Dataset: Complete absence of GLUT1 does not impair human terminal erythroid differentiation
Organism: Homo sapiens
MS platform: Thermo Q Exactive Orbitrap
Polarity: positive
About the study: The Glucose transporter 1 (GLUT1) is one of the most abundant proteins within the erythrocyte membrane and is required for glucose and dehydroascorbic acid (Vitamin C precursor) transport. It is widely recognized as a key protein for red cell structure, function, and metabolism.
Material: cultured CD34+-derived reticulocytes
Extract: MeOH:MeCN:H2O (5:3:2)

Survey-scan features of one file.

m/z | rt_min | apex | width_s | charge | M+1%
224.1279 | 0.66 | 3.5e5 | 2 | - | -
568.1712 | 0.66 | 3.5e5 | 1 | 1 | 19
213.1232 | 0.66 | 3.3e5 | 1 | - | -
293.1904 | 0.66 | 3.3e5 | 1 | 2 | 41
338.1011 | 0.66 | 2.7e5 | 1 | - | -
252.9718 | 0.66 | 2.7e5 | 3 | - | -
192.1593 | 0.66 | 2.7e5 | 1 | - | -
405.9842 | 0.66 | 2.7e5 | 1 | - | -
233.0587 | 0.66 | 2.6e5 | 1 | - | -
79.0220 | 0.67 | 5.0e5 | 4 | - | -
322.0765 | 0.67 | 4.8e5 | 1 | 1 | 12
236.9980 | 0.67 | 3.7e5 | 3 | - | -
188.0916 | 0.67 | 3.5e5 | 3 | - | -
302.1959 | 0.67 | 2.9e5 | 2 | - | -
98.9846 | 0.67 | 8.7e6 | 7 | - | -
158.9220 | 0.67 | 5.4e5 | 7 | - | -
142.9480 | 0.68 | 1.5e6 | 8 | - | -
262.9066 | 0.70 | 2.6e5 | 7 | - | -
123.0555 | 0.75 | 5.1e5 | 13 | - | -
74.0609 | 0.75 | 3.7e5 | 10 | - | -
183.0764 | 0.79 | 3.1e5 | 4 | 1 | 9
172.9770 | 0.79 | 2.7e5 | 10 | - | -
308.0906 | 0.79 | 1.0e7 | 4 | 1 | 11
179.0484 | 0.79 | 3.5e5 | 4 | 1 | 5
307.0830 | 0.81 | 1.7e6 | 5 | 2 | 25
613.1588 | 0.81 | 2.9e5 | 5 | 1 | 29
131.9299 | 0.84 | 4.3e5 | 28 | - | -
215.0161 | 0.85 | 1.4e6 | 9 | 1 | 7
210.0608 | 0.86 | 3.5e5 | 9 | 1 | 7
129.0184 | 0.86 | 2.6e5 | 10 | 1 | 6
87.0811 | 0.95 | 8.2e5 | 57 | - | -
366.1328 | 0.97 | 3.6e5 | 4 | 1 | 21
344.0586 | 0.98 | 1.2e6 | 9 | 1 | 12
360.0325 | 0.98 | 2.5e5 | 7 | 1 | 15
322.0766 | 1.00 | 5.1e6 | 9 | 1 | 12
304.0660 | 1.00 | 9.0e5 | 9 | - | -
241.1545 | 1.00 | 6.9e5 | 17 | 1 | 14
286.0555 | 1.00 | 3.0e5 | 9 | 1 | 16
276.0712 | 1.00 | 3.0e5 | 9 | - | -
132.1020 | 1.02 | 4.8e5 | 9 | 1 | 7
86.0972 | 1.02 | 2.6e5 | 9 | - | -
158.0029 | 1.19 | 3.0e5 | 54 | 1 | 6
141.9586 | 1.25 | 1.3e6 | 54 | - | -
166.0863 | 1.43 | 2.7e5 | 14 | 1 | 9
380.1482 | 1.48 | 3.6e5 | 11 | 1 | 14
130.9665 | 1.55 | 2.6e5 | 49 | - | -
141.1133 | 1.56 | 3.3e6 | 63 | 1 | 0
128.9509 | 1.56 | 3.9e5 | 57 | - | -
139.9821 | 1.56 | 3.4e5 | 43 | 1 | 4
159.9691 | 1.56 | 2.7e5 | 51 | - | -
158.9613 | 1.59 | 7.4e5 | 49 | 1 | 2
222.1124 | 1.59 | 2.8e5 | 55 | - | -
322.0767 | 1.63 | 2.3e6 | 3 | 1 | 12
304.0661 | 1.63 | 4.2e5 | 3 | 1 | 12
344.0586 | 1.63 | 4.1e5 | 3 | 1 | 13
87.0048 | 1.65 | 4.3e5 | 54 | - | -
194.1176 | 1.65 | 3.1e5 | 3 | - | -
195.1228 | 1.65 | 5.5e5 | 2 | 1 | 10
217.1047 | 1.65 | 3.3e5 | 2 | - | -
247.1666 | 1.65 | 2.9e5 | 2 | - | -
220.1180 | 1.66 | 2.4e6 | 2 | 1 | 10
243.1830 | 1.66 | 2.2e6 | 2 | 2 | 28
242.0999 | 1.66 | 5.4e5 | 2 | 1 | 10
203.2231 | 1.66 | 3.8e5 | 3 | 1 | 11
178.1227 | 1.66 | 3.4e5 | 2 | - | -
485.3585 | 1.66 | 2.9e5 | 2 | - | -
206.1388 | 1.66 | 2.5e5 | 2 | - | -
302.1961 | 1.67 | 1.7e6 | 2 | 1 | 17
256.8504 | 1.67 | 1.1e6 | 2 | 3 | 47
384.7720 | 1.67 | 5.6e5 | 2 | 2 | 43
283.1110 | 1.67 | 3.8e5 | 2 | - | -
263.6842 | 1.67 | 2.9e5 | 2 | - | -
116.0710 | 1.67 | 2.8e5 | 5 | - | -
293.1907 | 1.68 | 2.0e6 | 2 | 2 | 32
279.6860 | 1.68 | 6.4e5 | 1 | 2 | 32
290.1890 | 1.68 | 6.0e5 | 1 | 3 | 49
585.3744 | 1.68 | 5.0e5 | 1 | - | -
318.1659 | 1.68 | 4.7e5 | 2 | - | -
239.1488 | 1.68 | 4.5e6 | 1 | 1 | 11
294.8609 | 1.68 | 1.3e6 | 1 | 3 | 52
261.1309 | 1.68 | 8.1e5 | 1 | - | -
256.1753 | 1.68 | 4.9e5 | 1 | - | -
157.0836 | 1.68 | 3.8e5 | 2 | - | -
284.2066 | 1.68 | 3.6e5 | 1 | - | -
247.1288 | 1.68 | 3.1e5 | 2 | - | -
133.0860 | 1.68 | 2.8e5 | 2 | - | -
223.4875 | 1.68 | 2.5e5 | 2 | 3 | 35
188.0706 | 1.69 | 2.1e6 | 1 | 1 | 12
261.1444 | 1.69 | 1.4e6 | 2 | - | -
205.0972 | 1.69 | 1.1e6 | 1 | - | -
271.8453 | 1.69 | 3.8e5 | 1 | 3 | 52
300.7002 | 1.69 | 3.4e5 | 1 | 2 | 62
283.1750 | 1.70 | 2.0e6 | 1 | 1 | 13
300.2004 | 1.70 | 1.9e6 | 2 | 1 | 11
305.1569 | 1.70 | 2.9e5 | 2 | - | -
344.2279 | 1.71 | 1.0e6 | 2 | - | -
714.6426 | 1.71 | 7.1e5 | 1 | - | -
714.7260 | 1.71 | 5.9e5 | 1 | - | -
714.5594 | 1.71 | 5.3e5 | 1 | 3 | 79
659.7476 | 1.71 | 4.1e5 | 1 | - | -
